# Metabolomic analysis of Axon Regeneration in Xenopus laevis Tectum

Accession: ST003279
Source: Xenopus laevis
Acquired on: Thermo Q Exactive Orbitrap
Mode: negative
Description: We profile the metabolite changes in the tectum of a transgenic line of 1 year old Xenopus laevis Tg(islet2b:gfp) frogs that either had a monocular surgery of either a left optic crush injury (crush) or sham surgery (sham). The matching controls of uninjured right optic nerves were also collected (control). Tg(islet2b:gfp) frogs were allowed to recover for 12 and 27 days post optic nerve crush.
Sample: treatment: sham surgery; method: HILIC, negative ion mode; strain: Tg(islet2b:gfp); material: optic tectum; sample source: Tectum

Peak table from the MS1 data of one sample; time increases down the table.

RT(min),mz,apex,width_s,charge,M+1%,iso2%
5.09,87.732,3.3e4,9,-,-,-
5.11,219.845,2.6e4,8,-,-,-
5.11,127.869,1.7e4,14,-,-,-
5.12,84.008,1.2e5,5,-,-,-
5.12,188.933,6.3e4,10,-,-,-
5.12,94.924,4.8e4,7,-,-,-
5.14,125.899,1.7e5,9,-,-,-
5.14,135.075,1.7e5,4,-,-,-
5.14,174.956,1.7e5,6,-,-,-
5.14,232.109,1.6e5,4,-,-,-
5.14,204.944,1.5e5,6,-,-,-
5.14,130.050,1.3e5,10,-,-,-
5.14,130.957,1.3e5,4,-,-,-
5.14,177.844,1.2e5,4,-,-,-
5.14,260.141,1.1e5,4,-,-,-
5.14,299.866,1.1e5,4,-,-,-
5.14,249.942,9.9e4,12,-,-,-
5.14,246.125,9.5e4,10,-,-,-
5.14,192.928,9.3e4,5,-,-,-
5.14,113.988,8.5e4,7,-,-,-
5.14,231.932,8.3e4,6,-,-,-
5.14,253.827,7.2e4,7,-,-,-
5.14,244.986,7.0e4,7,-,-,-
5.14,256.822,6.6e4,9,-,-,-
5.14,209.062,6.5e4,12,-,-,-
5.14,140.985,6.4e4,10,-,-,-
5.14,68.994,6.3e4,7,-,-,-
5.14,261.813,6.3e4,5,-,-,-
5.14,228.994,6.2e4,9,-,-,-
5.14,179.902,6.1e4,7,-,-,-
5.14,297.870,6.1e4,9,-,-,-
5.14,258.819,6.0e4,10,-,-,-
5.14,162.982,5.1e4,12,-,-,-
5.14,305.964,5.0e4,10,-,-,-
5.14,144.977,4.7e4,12,-,-,-
5.14,307.961,4.6e4,10,-,-,-
5.14,144.991,4.6e4,12,-,-,-
5.14,219.091,4.6e4,6,-,-,-
5.14,258.916,4.5e4,10,-,-,-
5.14,162.902,4.4e4,8,-,-,-
5.14,126.935,4.4e4,12,-,-,-
5.14,194.988,4.1e4,5,-,-,-
5.14,238.858,3.7e4,22,-,-,-
5.14,142.981,3.2e4,9,-,-,-
5.14,789.549,3.0e4,5,-,-,-
5.14,91.491,3.0e4,9,-,-,-
5.14,336.078,3.0e4,6,-,-,-
5.14,159.869,2.6e4,6,-,-,-
5.14,245.948,2.6e4,17,-,-,-
5.14,134.046,2.5e4,6,-,-,-
5.14,314.113,2.5e4,5,-,-,-
5.14,118.004,2.3e4,17,-,-,-
5.16,125.898,9.3e4,6,-,-,-
5.16,159.845,8.9e4,7,-,-,-
5.16,92.927,8.5e4,14,-,-,-
5.16,179.841,7.9e4,5,-,-,-
5.16,169.874,6.9e4,4,-,-,-
5.16,135.970,6.6e4,7,-,-,-
5.16,224.078,6.2e4,4,-,-,-
5.16,180.973,4.8e4,17,-,-,-
5.16,879.175,4.0e4,5,-,-,-
5.16,300.097,3.4e4,5,-,-,-
5.16,225.897,3.3e4,7,-,-,-
5.16,98.024,2.8e4,7,-,-,-
5.16,110.999,2.7e4,4,-,-,-
5.16,263.958,1.9e4,12,-,-,-
5.19,110.898,1.6e5,6,-,-,-
5.19,157.872,6.9e4,7,-,-,-
5.19,162.834,5.5e4,6,-,-,-
5.19,172.111,4.8e4,8,-,-,-
5.19,172.027,3.5e4,15,-,-,-
5.19,182.900,1.5e4,7,-,-,-
5.25,91.026,8.7e4,5,-,-,-
5.25,145.050,2.9e4,6,-,-,-
5.25,138.019,2.2e4,14,-,-,-
5.25,130.014,9.5e3,12,-,-,-
5.26,160.844,1.0e5,6,-,-,-
5.26,386.075,5.5e4,6,-,-,-
5.26,328.128,4.8e4,8,-,-,-
5.26,274.890,4.2e4,8,-,-,-
5.26,181.899,3.0e4,5,-,-,-
5.26,144.923,2.5e4,6,-,-,-
5.26,327.036,2.0e4,6,-,-,-
5.26,352.073,1.9e4,8,-,-,-
5.26,409.192,1.5e4,13,-,-,-
5.26,325.185,1.5e4,6,-,-,-
5.28,120.927,1.6e5,5,-,-,-
5.28,125.898,1.4e5,5,-,-,-
5.28,211.065,1.4e5,4,-,-,-
5.28,204.944,1.3e5,5,-,-,-
5.28,222.080,1.1e5,4,-,-,-
5.28,182.896,1.1e5,5,-,-,-
5.28,135.970,1.1e5,4,-,-,-
5.28,174.864,1.1e5,5,-,-,-
5.28,157.872,1.1e5,4,-,-,-
5.28,212.921,1.1e5,5,-,-,-
5.28,157.871,9.6e4,4,-,-,-
5.28,383.158,8.9e4,9,-,-,-
5.28,246.125,8.5e4,4,-,-,-
5.28,182.022,8.2e4,4,-,-,-
5.28,206.013,8.2e4,4,-,-,-
5.28,184.886,8.2e4,4,-,-,-
5.28,212.979,7.5e4,5,-,-,-
5.28,127.896,7.4e4,5,-,-,-
5.28,187.107,7.4e4,4,-,-,-
5.28,221.801,7.4e4,5,-,-,-
5.28,232.109,7.1e4,8,-,-,-
5.28,223.799,6.9e4,4,-,-,-
5.28,244.986,6.4e4,5,-,-,-
5.28,382.164,6.3e4,8,-,-,-
5.28,160.838,6.1e4,6,-,-,-
5.28,168.875,5.6e4,5,-,-,-
5.28,188.933,5.6e4,5,-,-,-
5.28,202.892,5.5e4,5,-,-,-
5.28,252.109,5.5e4,5,-,-,-
5.28,159.869,5.0e4,4,-,-,-
5.28,224.077,4.7e4,4,-,-,-
5.28,244.096,4.7e4,5,-,-,-
5.28,209.062,4.7e4,4,-,-,-
5.28,120.928,4.4e4,4,-,-,-
5.28,194.915,4.4e4,4,-,-,-
5.28,186.918,4.4e4,4,-,-,-
5.28,68.994,4.0e4,8,-,-,-
5.28,171.871,3.6e4,5,-,-,-
5.28,224.804,3.5e4,10,-,-,-
5.28,219.091,3.3e4,5,-,-,-
5.28,264.861,3.3e4,5,-,-,-
5.28,130.963,3.3e4,6,-,-,-
5.28,272.010,3.2e4,5,-,-,-
5.28,282.038,3.1e4,7,-,-,-
5.28,161.072,2.8e4,9,-,-,-
5.28,287.152,2.8e4,6,-,-,-
5.28,192.863,2.7e4,9,-,-,-
5.28,293.090,2.7e4,7,-,-,-
5.28,421.227,2.6e4,8,-,-,-
5.28,121.029,2.6e4,6,-,-,-
5.28,391.190,2.6e4,4,-,-,-
5.28,194.924,2.5e4,6,-,-,-
5.28,87.729,2.2e4,5,-,-,-
5.28,142.974,2.2e4,5,-,-,-
5.28,254.125,2.2e4,5,-,-,-
5.28,160.018,2.1e4,6,-,-,-
5.28,280.909,2.0e4,12,-,-,-
5.28,286.854,2.0e4,4,-,-,-
5.28,176.817,1.8e4,7,-,-,-
5.28,214.919,1.8e4,4,-,-,-
5.28,188.915,1.7e4,7,-,-,-
5.28,184.019,1.6e4,7,-,-,-
5.28,168.989,1.6e4,7,-,-,-
5.28,206.944,1.3e4,8,-,-,-
5.28,344.979,1.2e4,18,-,-,-
5.28,294.983,1.2e4,8,-,-,-
5.28,146.045,1.2e4,8,-,-,-
5.28,270.880,1.2e4,12,-,-,-
5.28,124.885,1.2e4,6,-,-,-
5.28,273.894,1.1e4,10,-,-,-
5.28,332.124,9.1e3,9,-,-,-
5.30,270.066,1.5e4,7,-,-,-
5.30,254.763,1.5e4,6,-,-,-
5.30,188.880,1.2e4,9,-,-,-
5.30,266.859,1.0e4,9,-,-,-
5.30,194.860,1.0e4,9,-,-,-
5.35,125.898,1.7e5,4,-,-,-
5.35,222.080,1.7e5,4,-,-,-
5.35,236.096,1.6e5,4,-,-,-
5.35,102.956,1.4e5,4,-,-,-
5.35,157.872,1.1e5,4,-,-,-
5.35,172.091,1.0e5,5,-,-,-
5.35,221.801,1.0e5,4,-,-,-
5.35,182.896,9.6e4,4,-,-,-
5.35,206.013,9.0e4,4,-,-,-
5.35,260.141,8.8e4,4,-,-,-
5.35,135.970,8.6e4,4,-,-,-
5.35,196.947,8.0e4,4,-,-,-
5.35,186.883,7.9e4,8,-,-,-
5.35,215.138,7.1e4,4,-,-,-
5.35,165.836,6.9e4,4,-,-,-
5.35,225.796,6.7e4,5,-,-,-
5.35,307.961,6.1e4,4,-,-,-
5.35,238.093,6.0e4,21,-,-,-
5.35,305.964,5.9e4,4,-,-,-
5.35,217.030,4.8e4,7,-,-,-
5.35,105.959,4.4e4,7,-,-,-
5.35,162.842,4.2e4,10,-,-,-
5.35,251.115,3.2e4,5,-,-,-
5.35,178.815,2.9e4,15,-,-,-
5.35,345.184,2.8e4,8,-,-,-
5.35,240.856,2.7e4,13,-,-,-
5.35,178.977,2.5e4,8,-,-,-
5.35,293.050,2.2e4,9,-,-,-
5.35,248.961,2.1e4,5,-,-,-
5.35,309.959,1.9e4,10,-,-,-
5.35,172.101,1.8e4,7,-,-,-
5.35,395.176,1.7e4,10,-,-,-
5.35,250.884,1.6e4,9,-,-,-
5.35,153.991,1.6e4,7,-,-,-
5.35,264.935,1.2e4,9,-,-,-
5.35,179.056,1.2e4,5,-,-,-
5.35,197.890,8.6e3,10,-,-,-
5.35,87.734,8.5e3,5,-,-,-
